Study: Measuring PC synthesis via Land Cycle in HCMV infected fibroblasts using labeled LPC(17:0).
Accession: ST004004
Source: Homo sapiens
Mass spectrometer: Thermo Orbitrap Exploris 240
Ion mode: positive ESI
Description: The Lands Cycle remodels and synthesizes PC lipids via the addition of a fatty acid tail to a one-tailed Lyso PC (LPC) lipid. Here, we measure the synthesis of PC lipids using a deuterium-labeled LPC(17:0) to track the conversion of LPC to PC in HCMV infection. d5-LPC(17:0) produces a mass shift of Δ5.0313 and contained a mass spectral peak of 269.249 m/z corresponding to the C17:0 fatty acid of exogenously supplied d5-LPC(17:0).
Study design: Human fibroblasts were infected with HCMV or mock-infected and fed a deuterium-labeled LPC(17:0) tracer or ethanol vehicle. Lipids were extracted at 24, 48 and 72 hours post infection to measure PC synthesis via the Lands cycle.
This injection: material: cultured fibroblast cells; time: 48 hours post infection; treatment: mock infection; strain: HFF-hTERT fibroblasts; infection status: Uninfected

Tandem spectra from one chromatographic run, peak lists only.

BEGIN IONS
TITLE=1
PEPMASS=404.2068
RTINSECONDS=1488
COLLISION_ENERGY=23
130.103 100
151.105 85
309.788 84
324.209 86
343.738 91
382.439 89
END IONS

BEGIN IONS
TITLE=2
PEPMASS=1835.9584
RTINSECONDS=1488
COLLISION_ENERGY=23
196.566 96
384.669 100
435.687 96
END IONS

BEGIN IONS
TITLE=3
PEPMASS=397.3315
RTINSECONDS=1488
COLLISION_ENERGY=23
58.087 32
60.615 38
62.522 34
63.380 39
279.789 43
347.620 32
397.332 100
END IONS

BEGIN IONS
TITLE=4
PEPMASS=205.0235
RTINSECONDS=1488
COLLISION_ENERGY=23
79.025 11
88.978 12
169.040 10
202.089 20
205.023 100
END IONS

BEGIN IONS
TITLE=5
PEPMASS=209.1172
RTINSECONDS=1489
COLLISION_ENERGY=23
135.080 82
209.117 100
END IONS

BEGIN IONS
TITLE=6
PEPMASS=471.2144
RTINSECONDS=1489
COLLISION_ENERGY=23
61.888 26
63.039 25
84.051 23
86.091 24
126.989 25
157.157 25
471.215 100
END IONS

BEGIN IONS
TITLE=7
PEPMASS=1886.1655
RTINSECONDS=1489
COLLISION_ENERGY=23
196.274 53
202.089 100
214.326 58
218.920 67
219.291 59
328.840 67
331.206 55
354.816 58
END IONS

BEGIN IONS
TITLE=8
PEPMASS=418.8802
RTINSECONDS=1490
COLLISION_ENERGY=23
50.421 91
56.573 100
57.226 89
57.277 79
80.291 84
107.228 86
234.544 98
337.858 82
395.861 98
406.342 85
END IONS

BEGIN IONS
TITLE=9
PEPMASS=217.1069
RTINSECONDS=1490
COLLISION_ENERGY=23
154.189 32
155.070 39
189.848 35
217.107 100
END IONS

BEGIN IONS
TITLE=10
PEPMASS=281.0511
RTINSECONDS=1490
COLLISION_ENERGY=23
53.641 21
71.543 18
73.633 18
103.799 21
105.537 18
135.374 21
203.085 100
257.159 18
281.051 42
END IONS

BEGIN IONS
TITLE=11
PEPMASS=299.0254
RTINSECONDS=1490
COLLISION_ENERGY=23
72.006 100
87.868 88
196.140 89
225.128 94
END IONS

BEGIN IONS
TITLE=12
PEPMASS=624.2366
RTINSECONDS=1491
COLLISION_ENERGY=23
172.075 86
262.329 78
369.122 100
392.970 81
420.282 88
END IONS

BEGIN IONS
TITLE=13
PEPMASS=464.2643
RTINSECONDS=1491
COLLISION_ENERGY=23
72.951 100
197.812 88
265.199 94
343.199 96
END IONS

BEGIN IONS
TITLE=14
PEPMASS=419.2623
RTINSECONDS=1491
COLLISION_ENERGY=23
60.904 97
99.957 100
107.082 93
114.907 92
END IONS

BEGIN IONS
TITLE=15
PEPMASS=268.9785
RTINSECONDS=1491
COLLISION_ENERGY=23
51.754 75
55.725 80
61.321 91
66.966 89
70.114 84
82.636 96
83.385 87
126.011 100
END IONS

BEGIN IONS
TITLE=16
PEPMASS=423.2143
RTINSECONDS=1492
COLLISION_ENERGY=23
54.973 10
55.919 10
64.031 9
73.034 10
87.012 8
94.935 8
162.810 8
345.676 9
369.355 9
423.214 100
END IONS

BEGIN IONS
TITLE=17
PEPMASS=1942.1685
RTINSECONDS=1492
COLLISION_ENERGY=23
158.140 74
214.182 87
220.987 80
376.883 77
437.502 78
777.494 100
991.203 97
1189.044 85
1523.694 89
1558.473 85
END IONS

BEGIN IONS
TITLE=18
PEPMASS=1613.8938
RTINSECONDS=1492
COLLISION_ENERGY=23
160.846 88
170.482 86
187.838 92
237.708 91
258.229 100
301.595 95
409.520 91
727.789 84
842.842 85
1363.800 87
1410.636 94
END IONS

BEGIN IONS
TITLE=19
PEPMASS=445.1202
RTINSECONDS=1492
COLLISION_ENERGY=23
74.924 49
80.948 59
112.948 49
144.993 50
186.144 59
220.850 59
258.325 49
301.032 44
359.028 100
END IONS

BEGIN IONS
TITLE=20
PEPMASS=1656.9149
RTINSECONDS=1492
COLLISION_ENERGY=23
153.179 75
153.187 83
172.168 82
175.147 78
351.974 97
376.420 84
429.840 84
474.795 87
479.113 90
705.769 100
1175.549 88
1406.792 95
END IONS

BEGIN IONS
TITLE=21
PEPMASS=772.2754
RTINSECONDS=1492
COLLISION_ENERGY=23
81.984 82
82.922 86
87.107 87
104.931 95
227.917 76
295.104 82
382.283 100
394.325 82
425.505 86
END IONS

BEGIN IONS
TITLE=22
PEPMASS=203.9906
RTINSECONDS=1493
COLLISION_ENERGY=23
54.900 17
126.968 19
199.767 15
203.991 100
END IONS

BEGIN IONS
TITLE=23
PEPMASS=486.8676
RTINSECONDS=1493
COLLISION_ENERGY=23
80.071 82
90.066 100
113.839 83
208.205 100
324.749 84
347.781 96
END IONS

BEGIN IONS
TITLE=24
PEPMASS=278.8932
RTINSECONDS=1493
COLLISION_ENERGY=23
111.030 100
173.114 100
END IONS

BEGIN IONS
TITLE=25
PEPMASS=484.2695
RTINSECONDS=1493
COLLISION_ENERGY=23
52.827 97
54.976 100
61.673 95
82.558 93
87.410 95
147.082 99
170.305 91
END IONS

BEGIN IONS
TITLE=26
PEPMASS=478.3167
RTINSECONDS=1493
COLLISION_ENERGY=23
51.389 83
60.401 80
67.215 80
71.851 93
99.405 89
105.294 89
107.071 100
127.215 77
220.507 96
270.601 89
279.749 82
END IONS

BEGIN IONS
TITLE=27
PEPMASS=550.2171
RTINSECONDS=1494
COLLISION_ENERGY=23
59.098 82
68.493 84
69.845 84
79.712 87
118.688 85
121.739 87
198.373 100
211.119 92
220.906 93
END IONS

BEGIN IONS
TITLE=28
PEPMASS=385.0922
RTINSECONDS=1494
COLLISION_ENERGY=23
77.727 13
83.261 14
94.534 14
178.797 12
372.367 13
385.091 100
END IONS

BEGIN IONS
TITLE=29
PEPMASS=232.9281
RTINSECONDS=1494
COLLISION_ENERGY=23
214.918 100
219.160 100
END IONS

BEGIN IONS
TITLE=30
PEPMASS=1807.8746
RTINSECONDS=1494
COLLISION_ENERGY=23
167.876 84
609.328 86
676.204 86
887.463 92
1282.703 100
1518.943 94
END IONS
